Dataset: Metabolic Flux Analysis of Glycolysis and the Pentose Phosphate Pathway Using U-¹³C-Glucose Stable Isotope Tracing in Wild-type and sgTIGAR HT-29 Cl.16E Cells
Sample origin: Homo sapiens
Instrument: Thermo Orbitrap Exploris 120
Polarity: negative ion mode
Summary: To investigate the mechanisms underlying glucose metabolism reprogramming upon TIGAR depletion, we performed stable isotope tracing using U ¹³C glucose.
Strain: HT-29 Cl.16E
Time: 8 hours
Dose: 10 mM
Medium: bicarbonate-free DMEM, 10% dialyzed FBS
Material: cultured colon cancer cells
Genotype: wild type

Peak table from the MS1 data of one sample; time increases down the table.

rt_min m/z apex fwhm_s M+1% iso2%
6.20 175.0159 2.7e5 1 - -
6.20 85.0295 2.7e5 1 - -
6.20 134.0176 6.7e5 2 - -
6.20 236.9880 4.0e5 1 - -
6.20 88.0404 2.1e5 3 - -
6.20 137.0277 1.2e6 3 - -
6.21 115.0037 1.9e6 3 12 -
6.21 141.0170 1.6e6 7 - -
6.21 96.9696 1.2e6 10 - -
6.21 282.9577 2.3e5 3 - -
6.22 146.9660 4.1e5 2 - -
6.23 194.9058 7.6e5 3 - -
6.23 241.0595 4.5e5 3 - -
6.23 197.0395 3.8e5 2 - -
6.24 196.0365 9.6e5 1 - -
6.24 294.9934 2.9e5 1 - -
6.24 259.0225 1.5e6 2 8 -
6.24 135.0506 8.6e5 1 - -
6.24 216.0181 3.1e5 4 - -
6.24 313.9950 2.1e5 3 - -
6.25 96.9601 1.6e6 1 - -
6.25 203.0230 7.8e5 1 - -
6.25 197.0398 6.0e5 2 - -
6.25 175.0158 2.4e5 2 - -
6.25 239.0335 1.8e5 3 - -
6.25 112.0121 1.1e6 3 - -
6.25 236.0234 8.6e5 3 15 27
6.25 549.9398 5.2e5 6 25 -
6.25 711.0221 3.0e5 3 32 -
6.25 169.9852 2.6e5 2 - -
6.25 724.2010 2.4e5 2 - -
6.25 247.9625 2.4e5 1 - -
6.25 735.2383 2.4e5 2 - -
6.25 218.0128 2.1e5 3 - -
6.25 174.9374 1.9e5 4 - -
6.25 594.9924 9.6e5 4 45 -
6.25 614.9777 7.7e5 7 - -
6.25 591.9927 6.0e5 4 - -
6.25 554.9564 4.4e5 7 - -
6.25 783.9649 4.2e5 4 124 -
6.25 797.4632 3.5e5 4 123 -
6.25 794.9541 3.3e5 1 94 -
6.25 607.9238 3.3e5 3 - -
6.25 596.9989 3.2e5 2 - -
6.25 806.4484 2.5e5 3 70 -
6.25 608.9733 2.4e5 4 - -
6.25 396.9167 2.3e5 3 - -
6.25 430.0354 2.2e5 4 - -
6.25 296.8822 2.0e5 4 - -
6.25 88.0404 2.0e5 3 - -
6.25 92.0345 2.0e5 27 - -
6.26 410.9139 1.8e6 4 13 13
6.26 202.0788 1.8e6 4 16 -
6.26 533.9772 1.8e6 4 33 8
6.26 195.0331 1.6e6 11 - -
6.26 521.9900 1.5e6 3 102 -
6.26 264.4740 1.0e6 3 - -
6.26 266.9824 9.0e5 4 48 -
6.26 786.4727 6.5e5 3 117 -
6.26 528.4580 4.7e5 2 - -
6.26 278.8717 3.6e5 3 - -
6.26 116.0256 3.5e5 11 - -
6.26 466.0020 3.4e5 4 - -
6.26 799.9698 3.4e5 3 72 -
6.26 471.0187 2.9e5 4 - -
6.26 545.9681 2.7e5 4 - -
6.26 265.1479 2.6e5 4 - -
6.26 1040.9728 2.4e5 3 89 -
6.26 809.4536 2.2e5 3 - -
6.26 314.9722 2.1e5 2 - -
6.26 312.4639 2.0e5 2 - -
6.26 472.0218 2.0e5 3 41 -
6.26 689.0544 2.0e5 6 - -
6.26 541.9577 2.0e5 4 97 -
6.26 429.0321 1.9e5 2 - -
6.26 433.1059 1.9e5 2 - -
6.26 727.2115 1.8e5 2 - -
6.26 196.0365 1.3e6 3 - -
6.26 135.0210 1.2e6 4 - -
6.26 203.0866 1.1e6 4 - -
6.26 136.0540 8.5e5 4 - -
6.26 533.4753 8.1e5 3 52 23
6.26 202.0263 7.5e5 4 21 -
6.26 265.4820 4.3e5 4 - -
6.26 85.0295 3.3e5 9 - -
6.26 562.9061 3.0e5 5 - -
6.26 716.0390 2.6e5 4 74 -
6.26 550.9853 2.4e5 3 - -
6.26 158.9256 2.0e5 4 - -
6.26 508.0122 2.0e5 2 - -
6.26 543.9655 1.9e5 4 92 -
6.27 516.9731 1.7e6 2 37 -
6.27 530.4651 1.3e6 3 105 -
6.27 531.9690 4.6e5 3 56 -
6.27 570.9720 4.4e5 4 51 -
6.27 565.9553 4.3e5 4 - -
6.27 798.4645 3.8e5 3 83 -
6.27 235.9737 3.2e5 5 - -
6.27 137.0573 3.1e5 4 - -
6.27 590.9888 3.1e5 3 - -
6.27 518.9798 2.0e5 3 - -
6.27 534.9714 2.0e5 3 95 -
6.27 547.9428 1.9e5 2 - -
6.27 615.9807 5.0e5 6 39 20
6.27 625.9345 2.9e5 6 - -
6.27 529.9552 2.9e5 2 - -
6.27 612.9409 2.6e5 3 - -
6.27 808.4538 2.2e5 4 - -
6.27 264.9801 2.2e5 4 - -
6.27 641.0907 1.9e5 232 - -
6.27 1044.9860 1.8e5 2 61 67
6.28 508.9985 1.2e6 4 - -
6.28 609.9610 7.1e5 7 31 -
6.28 534.9937 3.2e5 9 - -
6.28 541.4561 3.1e5 1 - -
6.28 630.9512 3.0e5 5 - -
6.28 1039.9697 2.9e5 3 - -
6.28 567.9226 2.9e5 4 50 -
6.28 603.9565 2.4e5 5 - -
6.28 527.9704 1.8e6 8 16 -
6.28 338.9887 6.3e5 7 - -
6.28 87.0087 4.7e5 11 - -
6.28 129.0194 3.0e5 10 - -
6.28 434.0490 2.9e5 4 - -
6.28 799.4644 2.7e5 3 - -
6.28 694.0712 2.2e5 6 - -
6.28 408.0116 2.1e5 4 - -
6.28 524.4964 2.0e5 3 - -
6.28 130.9986 2.0e5 7 - -
6.29 113.0155 1.1e6 5 - -
6.29 197.0398 6.5e5 4 - -
6.29 535.9968 1.8e5 7 - -
6.29 136.0243 1.2e6 6 - -
6.29 112.0122 1.1e6 8 - -
6.29 175.0159 3.8e5 8 - -
6.29 805.9469 2.3e5 4 - -
6.29 631.9559 1.8e5 8 - -
6.30 194.0298 8.1e5 2 - -
6.30 114.0189 6.5e5 10 - -
6.30 173.0092 5.6e5 8 - -
6.30 808.9551 2.1e5 5 - -
6.30 555.9591 2.6e5 7 - -
6.30 196.0365 1.2e6 7 - -
6.30 541.4644 2.4e5 4 - -
6.30 88.0404 2.2e5 2 - -
6.31 196.8949 6.6e5 8 - -
6.31 532.9871 1.8e6 9 45 -
6.31 141.0170 1.1e6 2 - -
6.32 425.0807 1.8e5 4 - -
6.33 113.0155 8.6e5 1 - -
6.33 340.0730 7.7e5 2 26 -
6.33 113.0357 2.2e5 3 - -
6.33 88.0404 2.0e5 1 - -
6.33 194.9058 8.9e5 4 - -
6.33 261.0113 7.6e5 2 - -
6.33 233.0601 1.8e5 2 - -
6.34 229.0466 1.5e6 3 13 20
6.34 254.9912 1.1e6 2 8 -
6.34 247.0572 6.0e5 3 13 20
6.34 232.0567 2.8e5 2 - -
6.34 342.0797 2.4e5 2 36 -
6.34 386.0333 2.0e5 2 - -
6.34 112.0517 7.5e5 24 - -
6.35 78.9591 1.6e6 4 - -
6.35 554.9691 4.1e5 8 47 -
6.35 549.9524 3.9e5 8 24 -
6.35 192.0231 6.4e5 2 - -
6.35 88.0404 2.0e5 2 - -
6.36 113.0155 8.2e5 4 - -
6.36 229.9519 1.8e5 3 - -
6.36 96.9696 9.3e5 4 - -
6.36 187.9957 7.5e5 4 - -
6.36 173.0092 4.5e5 4 - -
6.36 197.0398 4.3e5 4 - -
6.36 294.9935 4.0e5 6 9 -
6.37 89.0244 3.1e5 9 - -
6.37 650.1556 2.1e5 3 28 73
6.37 303.0834 8.8e5 3 14 28
6.38 141.0170 1.5e6 4 - -
6.38 88.9880 3.2e5 12 - -
6.38 236.9880 2.7e5 7 - -
6.38 317.0991 5.0e5 3 14 10
6.39 88.0404 1.9e5 5 - -
6.40 115.0037 9.8e5 13 - -
6.41 261.0728 1.8e6 3 12 15
6.41 354.0613 9.6e5 3 12 29
6.41 194.9059 1.5e6 12 - -
6.41 135.0210 1.3e6 13 - -
6.41 136.0243 1.3e6 5 - -
6.41 275.0885 3.9e5 2 12 27
6.42 271.0572 6.5e5 3 13 -
6.43 652.1717 3.4e5 3 27 -
6.43 306.0766 2.5e5 6 19 -
6.43 289.0678 1.8e5 3 - -
6.43 407.0277 3.0e5 4 29 -
6.43 195.9058 2.4e5 13 - -
6.43 654.1789 2.2e5 3 39 -
6.43 116.9286 7.0e5 10 - -
6.43 134.8947 4.5e5 15 - -
6.44 615.1068 5.5e5 3 - -
